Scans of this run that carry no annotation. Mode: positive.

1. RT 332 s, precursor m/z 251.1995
strong (>30%): 251.2003
medium (5-30%): 95.0846 243.1596 109.1053 171.2000 211.1034 145.0676 150.9694 209.1433 96.0897 145.0998 181.1142 114.0621 149.1095 124.1674 143.0777 146.0793 203.1992

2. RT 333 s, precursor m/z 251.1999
strong (>30%): 251.2014 85.0269
medium (5-30%): 220.0733 221.1042 228.1649 86.1138 211.0676 108.0791 142.0183 183.1171 126.1252 233.1889 194.0552 108.0456 137.1313 165.0710 121.0664 203.1811

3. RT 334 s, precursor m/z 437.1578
strong (>30%): 160.0434
medium (5-30%): 106.0650 333.0911 175.0877 114.0363 437.1593 259.0703 187.0886 192.1150 173.0726 163.0863 435.2311 201.0696 161.0468 218.0943 417.2280 146.0665 334.0862

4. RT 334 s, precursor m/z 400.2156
strong (>30%): 235.1697 217.1580 398.3276 400.2144
medium (5-30%): 275.2019 236.1745 126.0241 247.2063 229.1973 239.1800 223.1659 130.0502 363.2461 163.1498 135.1232 149.0981 257.1905 147.1182

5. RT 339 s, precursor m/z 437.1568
strong (>30%): 160.0429
medium (5-30%): 333.0890 259.0697 114.0362 437.1628 106.0664 382.1906 191.0850 161.0470 175.0869 201.0659 123.0758 399.2384 219.1722
weak (<5%): 241.0565 258.2285 435.1711 174.0588

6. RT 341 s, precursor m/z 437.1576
strong (>30%): 160.0436
medium (5-30%): 333.0837 175.0853 106.0653 114.0368 184.0718 435.2665 215.0826 416.3245 435.2357 304.1043 417.3436 173.0689 382.1822 399.3176 120.0833 219.1794 202.0672

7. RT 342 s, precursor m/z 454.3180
strong (>30%): 454.3166
medium (5-30%): 275.2046 133.0999 161.0976 159.1164 239.1781 399.3205 91.0552 452.2590 121.1008 160.0388 85.0296 417.3305
weak (<5%): 164.0394 293.2089 149.0989 197.1000 451.2281

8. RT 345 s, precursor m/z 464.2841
strong (>30%): 464.2830 462.3191 462.2851 290.2077 426.2605 133.1030 347.1274 95.0851 151.1106 323.2557 160.0405 462.2459 291.2116
medium (5-30%): 86.0956 277.2190 237.1295 446.2462 185.1368

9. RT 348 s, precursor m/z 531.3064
strong (>30%): 413.3036 397.3108 415.3184 531.3042
medium (5-30%): 414.3057 395.2944 197.0828 416.3219 529.2829 398.3155 86.0966 528.3717 173.1340 529.3785 432.3231 126.0223 271.2061 529.3416

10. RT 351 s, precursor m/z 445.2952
strong (>30%): 445.2941 427.2892 165.0924 428.2878
medium (5-30%): 443.3396 119.0865 443.2787 183.1092 413.3085 429.3001 443.2028 81.0689 353.2405 391.2573 155.0871 335.2263 130.0491 145.1010

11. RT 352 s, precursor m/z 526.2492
strong (>30%): 197.0810
medium (5-30%): 526.2460 160.0433 413.3068 237.1120 276.1262 395.2933 126.0227 198.0850 263.1284 235.0971 523.3257 342.1769 401.2302 182.0564 195.0995 163.1084 231.1009

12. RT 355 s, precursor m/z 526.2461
strong (>30%): 197.0812
medium (5-30%): 526.2465 126.0227 198.0838 401.2371 413.3025 237.1143 160.0427 263.1259 506.3268
weak (<5%): 383.2239 123.1172

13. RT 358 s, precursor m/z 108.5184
strong (>30%): 96.0089 87.0041
medium (5-30%): 95.0108 77.9983 86.0067 105.0161 80.9268 82.9958 106.9008

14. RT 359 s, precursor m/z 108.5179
strong (>30%): 98.5120
medium (5-30%): 87.0035 96.0116 105.0124 97.5139
weak (<5%): 97.7709

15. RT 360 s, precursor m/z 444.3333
strong (>30%): 442.3546 444.3308
medium (5-30%): 85.0280 165.0931 173.1181 130.0505 293.2132 411.2811 160.0464 149.1328
weak (<5%): 159.1138 201.1434 126.0255 144.1076 125.0693 107.0841

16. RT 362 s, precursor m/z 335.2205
strong (>30%): 335.2220
medium (5-30%): 245.1946 317.2122 290.2215 83.0854 201.1644 333.2218 81.0717 114.0532 299.2075 289.2148 321.6845 213.8450 85.0338 315.1891 125.0970 187.1468 316.2313

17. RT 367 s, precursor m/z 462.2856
strong (>30%): 462.2878 164.0347
medium (5-30%): 323.2580 279.2296 201.1475 173.1239 460.2698 130.0524 155.1074 161.0941 444.2260 139.1104 407.2417 145.1024 175.1522 460.2021 179.0717 187.1477

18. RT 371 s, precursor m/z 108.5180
strong (>30%): 86.0072 94.9995 87.0050 87.0398 94.9738 96.0103

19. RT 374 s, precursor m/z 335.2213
strong (>30%): 335.2185
medium (5-30%): 160.0421 163.1102 333.2001 289.2121 315.1917 319.1972 205.1193 333.1679 135.1200 161.9911 105.0730 201.9565 217.1594 296.1459 123.0801 209.1873 277.2229

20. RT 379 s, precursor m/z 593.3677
strong (>30%): 417.3355 399.3233 418.3364 591.3870 400.3311 462.2726 591.3436
medium (5-30%): 480.2779 591.3148 337.2534 574.3033 160.0424 269.1862 381.3131 591.2375 419.3453 391.2308 161.0979

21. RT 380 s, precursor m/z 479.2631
strong (>30%): 479.2565 464.2925 189.1663 81.0699 145.1008 477.2491 477.3187 147.0833 161.1332 149.1319 85.0272 358.2264 461.2879 347.2175 445.2755 459.2957 151.1089 201.1566

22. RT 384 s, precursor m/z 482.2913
strong (>30%): 464.2848 461.1848 480.2345 279.2339 339.2722
medium (5-30%): 126.0219 397.2255 465.2905 462.2390 480.2993 161.1305 191.1394 463.3471 183.1214 267.1708 175.1522 479.1925 479.3144

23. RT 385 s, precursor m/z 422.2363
strong (>30%): 422.2391
medium (5-30%): 215.1808 285.2419 191.1795 420.2415 117.0713 147.1153 308.2651 420.2712 175.1520 317.1841 359.1934 183.0484 342.2553 377.2249 420.3247 128.0664 161.1325

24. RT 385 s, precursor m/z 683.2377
strong (>30%): 299.1399
medium (5-30%): 300.1421 397.1044 585.2679 681.3942 681.3327 379.0938
weak (<5%): 586.2761

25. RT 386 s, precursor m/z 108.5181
strong (>30%): 96.0095 87.0040 84.0031
medium (5-30%): 90.9506 88.0072

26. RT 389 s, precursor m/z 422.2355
strong (>30%): 422.2364
medium (5-30%): 285.2478 117.0668 420.2747 195.1395 131.0842 88.0426 402.2767 405.2184 251.2388 81.0711 169.0976 389.6765 119.0927 317.1989 147.0742 163.1158 178.0776

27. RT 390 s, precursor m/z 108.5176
strong (>30%): 96.0090 87.0036 100.9435 104.9918

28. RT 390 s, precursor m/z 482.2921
strong (>30%): 279.2299 478.2136 464.2848 461.1894 479.2628 460.1991 480.2369 130.0490 126.0209 465.2804 479.3055 480.3090 379.2165
medium (5-30%): 97.0647 461.2939 161.0865 205.0992 271.2075

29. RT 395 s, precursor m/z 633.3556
strong (>30%): 633.3580
medium (5-30%): 318.3010 319.3011 631.3456 504.3229
weak (<5%): 81.0698 630.3765 119.0842 630.3061 330.1783 274.1167 145.1031 240.1798 570.3799 130.0880 211.1519 167.0957 213.1665

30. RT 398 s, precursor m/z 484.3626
strong (>30%): 484.3626 482.2616
medium (5-30%): 279.2336 464.2841 478.2240 85.0285 123.1162 205.0966 81.0684 461.1907 460.1965 466.2855 173.1358 188.0736 280.2343 481.3096 354.2105 177.1294

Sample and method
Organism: Mus musculus
Instrument: maXis
Preparation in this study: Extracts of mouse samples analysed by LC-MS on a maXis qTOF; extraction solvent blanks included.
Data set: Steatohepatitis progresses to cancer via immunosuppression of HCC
